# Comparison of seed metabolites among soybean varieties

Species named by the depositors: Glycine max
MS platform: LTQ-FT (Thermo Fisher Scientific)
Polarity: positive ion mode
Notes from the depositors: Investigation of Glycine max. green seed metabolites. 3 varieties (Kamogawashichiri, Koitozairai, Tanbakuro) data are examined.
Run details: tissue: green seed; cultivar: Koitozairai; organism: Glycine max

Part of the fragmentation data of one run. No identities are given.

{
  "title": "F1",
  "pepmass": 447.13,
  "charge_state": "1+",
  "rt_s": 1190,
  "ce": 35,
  "peakList": [[286.20,0.061],[285.16,1.000]]
}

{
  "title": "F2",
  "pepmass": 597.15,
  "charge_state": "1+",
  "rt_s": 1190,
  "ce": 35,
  "peakList": [[579.28,0.079],[561.08,0.040],[373.07,0.086],[207.17,1.000],[181.21,0.158],[175.13,0.127]]
}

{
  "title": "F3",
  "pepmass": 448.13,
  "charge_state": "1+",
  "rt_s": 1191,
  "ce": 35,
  "peakList": [[286.17,0.147],[285.17,1.000]]
}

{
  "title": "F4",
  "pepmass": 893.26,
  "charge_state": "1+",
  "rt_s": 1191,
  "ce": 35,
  "peakList": [[870.62,0.040],[802.79,0.065],[447.13,0.486],[446.53,0.193],[285.23,1.000],[270.14,0.058]]
}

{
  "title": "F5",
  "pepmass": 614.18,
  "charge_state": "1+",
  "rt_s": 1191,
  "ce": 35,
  "peakList": [[596.64,0.514],[595.79,0.203],[580.62,0.125],[579.20,0.100],[561.30,0.179],[494.05,0.091],[451.37,0.157],[450.35,0.314],[448.20,0.164],[398.63,0.139],[373.01,0.356],[332.13,0.104],[207.23,1.000],[195.18,0.094]]
}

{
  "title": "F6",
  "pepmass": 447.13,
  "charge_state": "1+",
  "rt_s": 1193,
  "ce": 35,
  "peakList": [[286.17,0.095],[285.15,1.000]]
}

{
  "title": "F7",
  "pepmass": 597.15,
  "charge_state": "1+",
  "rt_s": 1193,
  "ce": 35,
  "peakList": [[579.05,0.077],[578.28,0.050],[561.19,0.078],[398.97,0.035],[373.17,0.148],[355.17,0.040],[207.12,1.000],[181.11,0.149],[175.13,0.064]]
}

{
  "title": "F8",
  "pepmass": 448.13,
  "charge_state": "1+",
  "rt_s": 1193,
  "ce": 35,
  "peakList": [[286.17,0.146],[285.19,1.000]]
}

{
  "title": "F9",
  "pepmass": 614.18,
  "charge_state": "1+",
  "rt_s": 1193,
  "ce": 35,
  "peakList": [[596.40,0.347],[595.43,0.227],[582.00,0.088],[578.67,0.234],[561.02,0.101],[559.58,0.091],[451.42,0.336],[450.26,0.183],[431.42,0.080],[400.33,0.153],[399.26,0.423],[372.95,0.212],[372.18,0.130],[207.22,1.000]]
}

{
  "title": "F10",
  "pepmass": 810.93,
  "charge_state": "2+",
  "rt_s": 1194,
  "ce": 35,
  "peakList": [[1221.64,0.117],[1165.62,0.159],[1164.58,0.266],[1065.66,0.096],[793.13,0.064],[788.51,0.120],[787.89,0.078],[737.66,0.235],[736.64,1.000],[727.76,0.065],[722.71,0.183],[680.55,0.388],[679.88,0.336],[666.17,0.179]]
}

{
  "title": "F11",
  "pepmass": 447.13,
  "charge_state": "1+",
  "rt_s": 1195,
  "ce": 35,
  "peakList": [[286.13,0.083],[285.17,1.000]]
}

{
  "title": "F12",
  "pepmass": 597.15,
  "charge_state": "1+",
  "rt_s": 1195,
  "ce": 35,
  "peakList": [[579.02,0.072],[577.97,0.036],[561.20,0.051],[384.40,0.062],[372.96,0.172],[355.32,0.091],[207.17,1.000],[181.23,0.106],[175.04,0.082]]
}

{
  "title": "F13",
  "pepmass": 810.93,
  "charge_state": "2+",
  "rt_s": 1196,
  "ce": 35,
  "peakList": [[1222.60,0.074],[1221.68,0.100],[1165.59,0.125],[1164.61,0.173],[1065.60,0.096],[793.27,0.067],[788.13,0.156],[737.63,0.246],[736.67,1.000],[727.74,0.062],[722.62,0.159],[680.56,0.331],[679.85,0.340],[666.15,0.202]]
}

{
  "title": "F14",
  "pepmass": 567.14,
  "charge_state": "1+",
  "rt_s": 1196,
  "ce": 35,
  "peakList": [[555.00,0.032],[549.10,0.319],[548.35,0.161],[531.08,0.257],[473.35,0.050],[437.29,0.049],[419.13,0.113],[372.97,0.287],[369.22,0.092],[355.09,0.160],[351.09,0.034],[207.12,0.054],[181.20,0.562],[177.21,1.000]]
}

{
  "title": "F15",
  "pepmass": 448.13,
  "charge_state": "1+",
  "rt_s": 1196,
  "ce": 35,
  "peakList": [[286.15,0.160],[285.12,1.000]]
}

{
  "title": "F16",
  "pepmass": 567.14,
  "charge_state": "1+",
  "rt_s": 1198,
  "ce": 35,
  "peakList": [[549.49,0.036],[548.80,0.337],[531.07,0.188],[419.34,0.084],[403.04,0.039],[401.32,0.036],[372.94,0.352],[369.06,0.129],[355.08,0.175],[351.23,0.057],[229.07,0.038],[203.26,0.039],[181.19,0.279],[177.15,1.000]]
}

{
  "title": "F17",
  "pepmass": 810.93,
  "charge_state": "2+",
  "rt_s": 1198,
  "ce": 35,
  "peakList": [[1222.71,0.075],[1221.66,0.122],[1165.71,0.094],[1164.61,0.197],[1065.54,0.069],[793.73,0.081],[788.29,0.153],[737.54,0.139],[736.66,1.000],[727.62,0.058],[722.64,0.137],[680.89,0.085],[680.13,0.664],[666.09,0.183]]
}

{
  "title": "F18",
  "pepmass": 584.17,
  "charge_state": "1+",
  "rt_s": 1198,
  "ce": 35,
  "peakList": [[566.63,1.000],[565.56,0.108],[548.76,0.453],[547.28,0.088],[540.27,0.115],[534.23,0.121],[531.27,0.272],[530.56,0.099],[373.04,0.838],[372.12,0.132],[369.20,0.194],[354.98,0.280],[181.15,0.171],[177.14,0.530]]
}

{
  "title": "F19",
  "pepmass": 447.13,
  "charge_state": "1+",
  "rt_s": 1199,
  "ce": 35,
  "peakList": [[286.28,0.088],[285.16,1.000],[163.19,0.047]]
}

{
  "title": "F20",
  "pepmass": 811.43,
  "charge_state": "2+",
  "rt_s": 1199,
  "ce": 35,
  "peakList": [[1221.66,0.078],[1165.69,0.112],[1164.68,0.194],[1065.58,0.096],[793.38,0.069],[789.18,0.069],[788.08,0.107],[737.58,0.208],[736.66,1.000],[728.18,0.078],[723.14,0.081],[722.37,0.083],[680.06,0.573],[666.26,0.133]]
}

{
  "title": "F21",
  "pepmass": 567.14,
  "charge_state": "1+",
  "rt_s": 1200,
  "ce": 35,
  "peakList": [[554.94,0.033],[549.25,0.289],[548.38,0.165],[531.22,0.208],[420.27,0.095],[419.14,0.206],[372.92,0.337],[369.13,0.109],[355.28,0.108],[181.17,0.448],[177.14,1.000]]
}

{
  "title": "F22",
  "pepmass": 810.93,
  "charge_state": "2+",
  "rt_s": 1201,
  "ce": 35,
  "peakList": [[1222.64,0.084],[1221.71,0.073],[1165.69,0.098],[1164.68,0.213],[1065.54,0.066],[793.59,0.067],[788.18,0.159],[737.57,0.197],[736.66,1.000],[723.06,0.111],[722.43,0.084],[681.14,0.121],[680.14,0.598],[666.17,0.164]]
}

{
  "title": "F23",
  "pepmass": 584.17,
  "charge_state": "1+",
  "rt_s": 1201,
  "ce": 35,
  "peakList": [[573.82,0.077],[566.52,1.000],[564.38,0.093],[549.18,0.312],[548.22,0.227],[531.10,0.593],[504.78,0.096],[390.76,0.100],[373.80,0.097],[372.94,0.551],[369.08,0.154],[355.22,0.249],[181.11,0.102],[177.15,0.688]]
}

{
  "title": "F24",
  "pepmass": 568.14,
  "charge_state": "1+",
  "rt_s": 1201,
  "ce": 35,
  "peakList": [[550.19,0.063],[549.19,0.226],[548.42,0.112],[532.13,0.058],[531.16,0.123],[419.33,0.062],[373.08,0.261],[372.36,0.052],[369.11,0.121],[356.21,0.054],[355.03,0.135],[181.20,0.478],[178.24,0.106],[177.13,1.000]]
}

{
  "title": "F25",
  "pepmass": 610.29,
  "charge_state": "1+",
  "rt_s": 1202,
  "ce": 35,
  "peakList": [[578.34,0.077],[577.28,0.253],[449.30,0.254],[448.25,0.954],[437.20,0.038],[436.20,0.145],[399.32,0.040],[398.25,0.237],[397.20,1.000],[368.19,0.091],[366.26,0.048],[365.22,0.119],[236.21,0.089],[195.22,0.130]]
}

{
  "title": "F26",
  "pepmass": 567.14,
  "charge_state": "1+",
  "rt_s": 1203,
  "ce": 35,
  "peakList": [[548.93,0.383],[530.96,0.216],[523.15,0.040],[437.30,0.094],[420.32,0.038],[419.19,0.221],[373.07,0.314],[372.46,0.055],[369.41,0.055],[368.55,0.059],[355.09,0.096],[203.12,0.045],[181.18,0.423],[177.19,1.000]]
}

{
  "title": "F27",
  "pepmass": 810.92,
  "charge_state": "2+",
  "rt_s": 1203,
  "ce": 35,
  "peakList": [[1222.68,0.051],[1221.60,0.113],[1165.68,0.104],[1164.63,0.212],[1066.71,0.061],[1065.56,0.099],[793.23,0.055],[788.20,0.174],[737.57,0.233],[736.66,1.000],[722.66,0.199],[681.09,0.111],[680.13,0.684],[666.15,0.175]]
}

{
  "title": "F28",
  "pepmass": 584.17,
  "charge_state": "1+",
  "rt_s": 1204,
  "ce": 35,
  "peakList": [[569.54,0.107],[567.31,0.071],[566.40,1.000],[548.32,0.221],[531.19,0.173],[487.51,0.052],[452.27,0.057],[373.14,0.371],[372.53,0.137],[355.19,0.141],[334.34,0.076],[195.36,0.052],[181.03,0.182],[177.16,0.387]]
}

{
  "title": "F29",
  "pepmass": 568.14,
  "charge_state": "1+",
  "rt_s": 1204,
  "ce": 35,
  "peakList": [[550.12,0.092],[549.17,0.380],[547.97,0.091],[531.07,0.372],[437.16,0.193],[420.13,0.076],[419.29,0.131],[396.17,0.078],[373.01,0.320],[369.04,0.194],[355.10,0.103],[181.22,0.492],[178.16,0.093],[177.14,1.000]]
}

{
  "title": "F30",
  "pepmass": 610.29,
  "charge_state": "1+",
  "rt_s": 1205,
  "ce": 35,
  "peakList": [[578.35,0.068],[577.37,0.269],[449.32,0.255],[448.29,1.000],[436.20,0.122],[398.32,0.258],[397.30,0.922],[396.56,0.118],[395.34,0.039],[368.28,0.129],[366.39,0.056],[365.25,0.133],[236.33,0.078],[195.23,0.167]]
}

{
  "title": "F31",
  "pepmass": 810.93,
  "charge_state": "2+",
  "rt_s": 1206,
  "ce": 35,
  "peakList": [[1222.67,0.094],[1221.66,0.101],[1165.66,0.187],[1164.64,0.314],[1065.54,0.114],[793.64,0.103],[788.20,0.215],[737.09,1.000],[736.35,0.815],[722.69,0.238],[681.09,0.222],[680.09,0.754],[666.66,0.152],[665.90,0.159]]
}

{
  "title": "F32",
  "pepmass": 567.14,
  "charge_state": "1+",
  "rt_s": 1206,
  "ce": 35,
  "peakList": [[549.17,0.339],[530.95,0.284],[484.83,0.125],[437.21,0.262],[419.28,0.852],[372.97,0.565],[368.97,0.171],[319.02,0.151],[229.25,0.149],[219.22,0.167],[207.24,0.145],[203.15,0.427],[181.21,0.306],[177.12,1.000]]
}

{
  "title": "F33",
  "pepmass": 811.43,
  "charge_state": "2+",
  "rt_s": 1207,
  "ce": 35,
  "peakList": [[1221.63,0.144],[1165.64,0.181],[1164.68,0.303],[1066.60,0.099],[1065.55,0.119],[793.31,0.107],[788.13,0.248],[737.15,1.000],[736.36,0.899],[722.71,0.247],[681.15,0.251],[680.10,0.852],[666.62,0.135],[665.89,0.166]]
}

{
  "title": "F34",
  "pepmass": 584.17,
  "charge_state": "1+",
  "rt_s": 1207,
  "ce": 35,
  "peakList": [[573.38,0.570],[566.89,0.824],[566.15,0.625],[553.62,0.726],[549.11,0.471],[548.16,0.628],[531.00,1.000],[519.50,0.416],[402.83,0.321],[372.91,0.864],[369.09,0.523],[207.17,0.355],[181.07,0.236],[177.19,0.641]]
}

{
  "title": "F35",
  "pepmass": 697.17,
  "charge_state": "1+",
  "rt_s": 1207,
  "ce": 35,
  "peakList": [[536.02,0.057],[534.99,0.748],[517.15,0.038],[288.21,0.075],[287.11,1.000]]
}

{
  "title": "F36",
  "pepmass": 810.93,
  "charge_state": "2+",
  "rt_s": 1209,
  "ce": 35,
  "peakList": [[1221.67,0.096],[1166.70,0.080],[1165.62,0.171],[1164.57,0.288],[1065.55,0.139],[793.45,0.135],[788.12,0.209],[738.11,0.093],[737.11,0.733],[736.41,1.000],[722.67,0.173],[681.15,0.243],[680.18,0.853],[666.15,0.217]]
}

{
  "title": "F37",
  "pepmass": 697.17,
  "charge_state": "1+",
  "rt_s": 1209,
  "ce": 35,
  "peakList": [[536.18,0.045],[535.06,0.717],[288.11,0.092],[287.11,1.000]]
}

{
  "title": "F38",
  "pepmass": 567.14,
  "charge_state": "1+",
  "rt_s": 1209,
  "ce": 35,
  "peakList": [[549.83,0.217],[547.98,0.243],[531.22,0.216],[437.26,0.488],[420.45,0.237],[419.26,1.000],[376.30,0.131],[373.08,0.158],[229.21,0.328],[219.35,0.128],[207.18,0.599],[203.12,0.534],[181.19,0.191],[177.21,0.247]]
}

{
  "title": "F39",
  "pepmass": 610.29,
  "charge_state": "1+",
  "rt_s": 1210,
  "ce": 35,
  "peakList": [[578.34,0.080],[577.33,0.251],[449.26,0.266],[448.28,1.000],[436.21,0.140],[398.29,0.285],[397.31,0.976],[396.56,0.099],[369.30,0.051],[368.19,0.157],[366.42,0.040],[365.26,0.152],[236.21,0.083],[195.12,0.164]]
}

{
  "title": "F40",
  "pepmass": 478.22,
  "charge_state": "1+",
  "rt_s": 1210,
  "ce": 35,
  "peakList": [[459.98,1.000],[322.18,0.542],[315.23,0.086],[193.21,0.045]]
}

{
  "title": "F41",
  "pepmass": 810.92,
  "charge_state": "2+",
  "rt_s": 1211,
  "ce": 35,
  "peakList": [[1222.76,0.067],[1221.68,0.107],[1165.62,0.128],[1164.62,0.216],[1065.55,0.106],[994.60,0.068],[793.67,0.071],[788.24,0.180],[737.59,0.223],[736.64,1.000],[722.63,0.143],[681.14,0.155],[680.10,0.657],[666.12,0.213]]
}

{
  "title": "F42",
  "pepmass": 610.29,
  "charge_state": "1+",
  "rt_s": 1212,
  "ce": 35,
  "peakList": [[578.33,0.080],[577.30,0.277],[449.27,0.219],[448.32,1.000],[436.29,0.141],[398.29,0.242],[397.32,0.878],[396.37,0.065],[368.21,0.130],[366.31,0.049],[365.18,0.141],[236.29,0.076],[195.13,0.178],[174.18,0.047]]
}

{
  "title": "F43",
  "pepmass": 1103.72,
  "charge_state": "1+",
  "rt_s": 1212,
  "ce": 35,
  "peakList": [[1084.75,0.131],[1083.62,0.176],[1045.66,0.089],[1044.42,0.216],[1043.44,0.291],[892.50,0.117],[891.78,0.079],[745.49,0.089],[666.42,0.394],[665.37,1.000],[648.46,0.075],[647.42,0.180],[607.34,0.110],[486.39,0.152]]
}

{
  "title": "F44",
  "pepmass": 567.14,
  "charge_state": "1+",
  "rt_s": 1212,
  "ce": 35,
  "peakList": [[550.40,0.219],[549.23,0.177],[548.40,0.397],[531.10,0.157],[437.26,0.522],[433.04,0.231],[420.31,0.292],[419.28,1.000],[385.33,0.151],[376.21,0.152],[207.16,0.482],[203.22,0.453],[185.15,0.132],[177.20,0.156]]
}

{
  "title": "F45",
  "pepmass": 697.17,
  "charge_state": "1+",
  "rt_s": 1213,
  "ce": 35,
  "peakList": [[679.66,0.031],[651.40,0.038],[535.04,0.541],[288.21,0.063],[287.17,1.000],[286.13,0.039],[285.13,0.040]]
}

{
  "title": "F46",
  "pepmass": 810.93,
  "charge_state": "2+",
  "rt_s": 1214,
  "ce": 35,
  "peakList": [[1222.70,0.063],[1221.66,0.108],[1165.58,0.122],[1164.57,0.187],[1065.60,0.075],[793.20,0.080],[788.70,0.108],[787.86,0.149],[737.59,0.196],[736.63,1.000],[722.68,0.147],[680.55,0.372],[679.86,0.405],[666.15,0.228]]
}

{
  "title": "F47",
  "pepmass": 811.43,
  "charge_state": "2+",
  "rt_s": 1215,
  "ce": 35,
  "peakList": [[1221.69,0.098],[1166.71,0.063],[1165.58,0.107],[1164.65,0.181],[1065.57,0.086],[788.15,0.158],[737.72,0.178],[736.66,1.000],[727.79,0.062],[723.21,0.083],[722.45,0.073],[680.59,0.356],[679.91,0.333],[666.24,0.177]]
}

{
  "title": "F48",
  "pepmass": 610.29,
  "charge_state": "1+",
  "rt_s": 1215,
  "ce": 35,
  "peakList": [[591.30,0.061],[578.32,0.077],[577.29,0.260],[449.22,0.262],[448.28,0.962],[436.26,0.099],[398.32,0.257],[397.31,1.000],[396.56,0.085],[368.27,0.140],[366.26,0.066],[365.27,0.136],[236.19,0.078],[195.06,0.160]]
}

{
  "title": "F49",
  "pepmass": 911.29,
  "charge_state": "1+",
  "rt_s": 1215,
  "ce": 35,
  "peakList": [[863.85,0.071],[862.95,1.000],[749.53,0.046],[737.12,0.080],[719.34,0.057],[683.06,0.035],[524.76,0.034],[443.08,0.032],[433.13,0.100],[431.09,0.032]]
}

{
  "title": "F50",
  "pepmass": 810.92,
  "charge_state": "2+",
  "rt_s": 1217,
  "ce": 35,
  "peakList": [[1222.62,0.106],[1221.60,0.133],[1165.69,0.236],[1164.67,0.385],[1065.55,0.152],[793.25,0.156],[788.21,0.337],[737.07,1.000],[736.40,0.997],[728.16,0.128],[722.65,0.236],[680.61,0.646],[679.86,0.532],[666.10,0.340]]
}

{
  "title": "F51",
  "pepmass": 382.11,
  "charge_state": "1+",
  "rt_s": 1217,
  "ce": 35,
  "peakList": [[364.13,0.091],[346.17,0.043],[313.99,0.174],[313.00,0.225],[311.95,0.189],[231.15,0.035],[134.10,1.000],[133.16,0.055]]
}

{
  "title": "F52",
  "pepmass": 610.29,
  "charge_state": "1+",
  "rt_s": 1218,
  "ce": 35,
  "peakList": [[591.30,0.053],[578.37,0.065],[577.31,0.242],[450.33,0.044],[449.24,0.242],[448.28,0.978],[436.18,0.123],[398.37,0.225],[397.26,1.000],[368.38,0.096],[366.28,0.058],[365.33,0.109],[236.20,0.074],[195.11,0.149]]
}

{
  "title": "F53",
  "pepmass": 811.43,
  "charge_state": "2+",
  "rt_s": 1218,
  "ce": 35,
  "peakList": [[1221.62,0.084],[1165.65,0.125],[1164.64,0.216],[1065.57,0.098],[994.47,0.061],[793.59,0.087],[788.15,0.162],[737.45,0.153],[736.70,1.000],[722.43,0.101],[680.97,0.138],[680.11,0.532],[666.66,0.070],[665.96,0.159]]
}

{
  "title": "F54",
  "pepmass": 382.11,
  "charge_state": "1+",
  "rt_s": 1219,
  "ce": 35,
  "peakList": [[364.09,0.087],[346.11,0.032],[314.03,0.117],[313.03,0.146],[312.02,0.221],[231.07,0.035],[134.12,1.000]]
}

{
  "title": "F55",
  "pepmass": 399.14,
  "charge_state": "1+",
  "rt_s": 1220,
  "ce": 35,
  "peakList": [[381.88,1.000],[380.12,0.066],[134.22,0.083]]
}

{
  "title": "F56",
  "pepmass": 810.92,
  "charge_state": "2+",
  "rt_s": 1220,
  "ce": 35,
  "peakList": [[1222.58,0.059],[1221.64,0.070],[1165.60,0.122],[1164.60,0.182],[1065.66,0.085],[793.31,0.058],[788.12,0.161],[737.62,0.178],[736.63,1.000],[723.14,0.117],[722.39,0.078],[681.27,0.092],[680.17,0.588],[666.07,0.168]]
}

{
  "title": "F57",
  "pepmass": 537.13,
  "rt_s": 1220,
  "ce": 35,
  "peakList": [[519.24,0.222],[518.32,0.170],[517.17,0.121],[503.08,0.750],[501.03,0.732],[358.92,0.179],[342.97,0.409],[341.00,0.354],[325.23,0.364],[323.12,0.298],[311.18,0.215],[229.11,0.172],[193.30,0.117],[177.18,1.000]]
}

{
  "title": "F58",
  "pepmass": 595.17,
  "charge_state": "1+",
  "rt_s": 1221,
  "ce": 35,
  "peakList": [[448.97,0.226],[287.13,1.000]]
}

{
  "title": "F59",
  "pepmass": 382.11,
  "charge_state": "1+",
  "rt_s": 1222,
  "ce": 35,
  "peakList": [[363.95,0.099],[346.12,0.040],[314.03,0.076],[313.03,0.113],[311.96,0.143],[231.09,0.040],[134.07,1.000]]
}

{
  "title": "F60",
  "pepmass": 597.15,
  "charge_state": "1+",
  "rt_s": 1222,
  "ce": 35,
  "peakList": [[578.97,0.041],[450.21,0.050],[449.04,0.039],[398.96,0.048],[372.95,0.033],[288.15,0.122],[287.23,0.180],[207.26,1.000],[206.63,0.068],[181.17,0.083],[175.17,0.102]]
}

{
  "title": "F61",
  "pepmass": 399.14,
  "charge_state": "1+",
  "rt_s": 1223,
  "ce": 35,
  "peakList": [[381.89,1.000],[380.21,0.076],[207.11,0.058],[134.20,0.067]]
}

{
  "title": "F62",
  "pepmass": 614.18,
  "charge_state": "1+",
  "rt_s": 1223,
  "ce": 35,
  "peakList": [[596.63,0.307],[595.93,0.112],[579.08,0.038],[578.19,0.031],[398.71,0.078],[372.77,0.044],[207.14,1.000],[175.12,0.039]]
}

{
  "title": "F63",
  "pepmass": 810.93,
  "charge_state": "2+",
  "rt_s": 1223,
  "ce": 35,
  "peakList": [[1221.62,0.075],[1165.62,0.145],[1164.62,0.189],[1065.60,0.081],[994.45,0.072],[793.16,0.089],[788.27,0.119],[737.59,0.151],[736.65,1.000],[727.65,0.081],[722.61,0.123],[680.94,0.097],[680.10,0.788],[666.06,0.178]]
}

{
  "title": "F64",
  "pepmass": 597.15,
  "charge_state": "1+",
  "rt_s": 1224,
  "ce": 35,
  "peakList": [[579.03,0.072],[399.00,0.056],[373.03,0.061],[288.24,0.044],[287.15,0.064],[207.18,1.000],[181.09,0.076],[175.15,0.065]]
}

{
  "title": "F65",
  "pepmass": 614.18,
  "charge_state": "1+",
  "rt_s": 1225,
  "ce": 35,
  "peakList": [[596.75,0.358],[595.87,0.074],[579.22,0.074],[578.28,0.041],[399.09,0.057],[373.01,0.057],[207.16,1.000],[175.19,0.047]]
}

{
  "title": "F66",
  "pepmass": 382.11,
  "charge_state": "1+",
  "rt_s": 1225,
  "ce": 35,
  "peakList": [[364.01,0.082],[346.12,0.030],[314.04,0.159],[313.05,0.181],[312.00,0.141],[134.12,1.000],[133.25,0.032]]
}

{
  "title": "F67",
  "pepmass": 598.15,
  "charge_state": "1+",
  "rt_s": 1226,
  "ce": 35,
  "peakList": [[578.90,0.074],[399.04,0.037],[373.04,0.044],[208.21,0.065],[207.08,1.000],[181.20,0.052],[175.09,0.073]]
}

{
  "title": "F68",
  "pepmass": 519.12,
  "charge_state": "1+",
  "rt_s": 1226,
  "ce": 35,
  "peakList": [[272.11,0.123],[271.13,1.000]]
}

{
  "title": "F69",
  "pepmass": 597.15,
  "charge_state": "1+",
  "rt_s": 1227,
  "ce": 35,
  "peakList": [[579.19,0.065],[399.18,0.037],[372.95,0.048],[207.13,1.000],[181.19,0.059],[175.11,0.067]]
}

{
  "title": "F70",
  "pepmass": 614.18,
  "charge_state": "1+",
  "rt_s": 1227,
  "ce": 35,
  "peakList": [[596.44,0.404],[579.15,0.074],[578.31,0.049],[398.96,0.069],[373.03,0.062],[207.15,1.000],[181.14,0.039],[175.24,0.033]]
}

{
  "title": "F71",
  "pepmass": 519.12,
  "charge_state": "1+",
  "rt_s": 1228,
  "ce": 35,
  "peakList": [[272.22,0.125],[271.15,1.000]]
}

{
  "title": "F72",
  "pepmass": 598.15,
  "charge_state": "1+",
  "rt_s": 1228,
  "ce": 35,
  "peakList": [[579.14,0.055],[398.96,0.051],[372.92,0.061],[208.22,0.060],[207.09,1.000],[181.19,0.063],[175.09,0.063]]
}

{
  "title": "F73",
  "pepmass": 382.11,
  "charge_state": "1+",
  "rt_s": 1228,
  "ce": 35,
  "peakList": [[364.25,0.070],[363.53,0.049],[346.14,0.040],[314.97,0.084],[314.00,0.670],[313.00,0.766],[311.93,0.301],[230.98,0.053],[134.18,1.000],[133.25,0.054]]
}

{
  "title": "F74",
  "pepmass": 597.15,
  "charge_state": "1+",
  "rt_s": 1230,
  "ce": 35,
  "peakList": [[579.01,0.077],[399.02,0.041],[373.06,0.039],[207.09,1.000],[181.20,0.067],[175.12,0.077]]
}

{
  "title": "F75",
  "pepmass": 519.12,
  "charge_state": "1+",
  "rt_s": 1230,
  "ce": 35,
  "peakList": [[272.18,0.142],[271.16,1.000]]
}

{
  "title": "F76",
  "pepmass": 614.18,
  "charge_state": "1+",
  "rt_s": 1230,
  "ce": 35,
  "peakList": [[596.46,0.416],[595.43,0.062],[579.10,0.105],[399.17,0.060],[398.46,0.040],[373.05,0.060],[207.24,1.000],[175.03,0.043]]
}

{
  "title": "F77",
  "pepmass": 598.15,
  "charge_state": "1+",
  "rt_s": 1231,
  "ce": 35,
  "peakList": [[578.98,0.068],[398.96,0.031],[372.93,0.057],[208.21,0.076],[207.15,1.000],[181.19,0.070],[175.10,0.070]]
}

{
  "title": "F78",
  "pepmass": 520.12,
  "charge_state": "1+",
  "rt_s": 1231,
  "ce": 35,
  "peakList": [[272.14,0.142],[271.08,1.000]]
}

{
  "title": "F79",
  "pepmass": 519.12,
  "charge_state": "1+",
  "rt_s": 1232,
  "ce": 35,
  "peakList": [[272.13,0.118],[271.11,1.000]]
}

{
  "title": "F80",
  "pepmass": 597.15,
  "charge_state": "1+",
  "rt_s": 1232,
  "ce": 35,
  "peakList": [[579.06,0.087],[373.00,0.054],[207.16,1.000],[181.18,0.070],[175.10,0.065]]
}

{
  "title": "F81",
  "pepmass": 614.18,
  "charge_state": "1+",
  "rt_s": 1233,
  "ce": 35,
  "peakList": [[596.78,0.386],[596.18,0.114],[595.50,0.081],[578.99,0.108],[577.93,0.031],[548.02,0.035],[399.23,0.093],[373.15,0.069],[207.16,1.000]]
}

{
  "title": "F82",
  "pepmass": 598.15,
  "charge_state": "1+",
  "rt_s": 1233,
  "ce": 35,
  "peakList": [[578.90,0.041],[398.99,0.058],[372.89,0.035],[208.24,0.080],[207.14,1.000],[181.14,0.073],[175.21,0.068]]
}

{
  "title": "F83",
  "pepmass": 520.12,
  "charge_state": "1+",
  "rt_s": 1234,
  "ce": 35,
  "peakList": [[272.18,0.145],[271.15,1.000]]
}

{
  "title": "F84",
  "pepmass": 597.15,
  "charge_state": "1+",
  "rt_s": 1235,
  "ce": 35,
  "peakList": [[579.22,0.072],[561.22,0.032],[399.08,0.050],[373.06,0.079],[207.12,1.000],[181.23,0.054],[175.23,0.085]]
}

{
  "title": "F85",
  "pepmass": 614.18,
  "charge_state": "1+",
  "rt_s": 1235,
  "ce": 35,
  "peakList": [[596.74,0.301],[595.98,0.105],[595.02,0.041],[578.88,0.049],[560.96,0.040],[451.30,0.053],[400.43,0.051],[398.54,0.084],[397.33,0.038],[381.32,0.047],[372.87,0.091],[281.19,0.035],[207.12,1.000],[175.20,0.043]]
}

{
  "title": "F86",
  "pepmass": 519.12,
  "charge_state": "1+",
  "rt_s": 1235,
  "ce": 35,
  "peakList": [[272.12,0.139],[271.14,1.000]]
}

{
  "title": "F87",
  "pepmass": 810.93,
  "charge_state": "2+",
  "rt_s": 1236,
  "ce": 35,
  "peakList": [[1222.67,0.054],[1221.62,0.084],[1165.65,0.115],[1164.62,0.198],[1065.56,0.071],[793.70,0.077],[788.19,0.124],[737.50,0.224],[736.61,1.000],[722.61,0.152],[681.20,0.085],[680.10,0.564],[666.57,0.073],[665.87,0.136]]
}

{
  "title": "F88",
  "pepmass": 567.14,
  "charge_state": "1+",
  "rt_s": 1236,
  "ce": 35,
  "peakList": [[549.22,0.129],[548.59,0.093],[531.12,0.099],[434.15,0.085],[433.18,0.100],[372.97,0.202],[369.20,0.086],[355.22,0.056],[181.10,0.291],[177.17,1.000]]
}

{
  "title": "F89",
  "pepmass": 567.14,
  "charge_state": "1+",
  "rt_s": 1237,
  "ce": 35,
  "peakList": [[549.13,0.221],[548.39,0.049],[531.10,0.098],[435.15,0.033],[434.05,0.144],[433.12,0.136],[373.13,0.187],[372.37,0.046],[368.96,0.153],[355.06,0.096],[351.06,0.037],[272.22,0.043],[181.08,0.318],[177.15,1.000]]
}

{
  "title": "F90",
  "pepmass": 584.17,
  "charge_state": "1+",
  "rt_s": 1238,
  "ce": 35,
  "peakList": [[566.69,1.000],[565.86,0.179],[564.74,0.041],[549.03,0.278],[548.31,0.059],[547.61,0.069],[531.18,0.098],[390.56,0.077],[373.04,0.278],[369.07,0.141],[355.11,0.041],[207.13,0.071],[181.16,0.129],[177.19,0.607]]
}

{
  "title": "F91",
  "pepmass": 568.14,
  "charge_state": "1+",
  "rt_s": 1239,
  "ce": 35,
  "peakList": [[550.15,0.051],[549.00,0.337],[531.06,0.105],[435.19,0.036],[434.10,0.051],[373.08,0.199],[372.47,0.078],[368.99,0.192],[355.09,0.086],[351.08,0.044],[207.17,0.056],[181.15,0.324],[178.16,0.058],[177.13,1.000]]
}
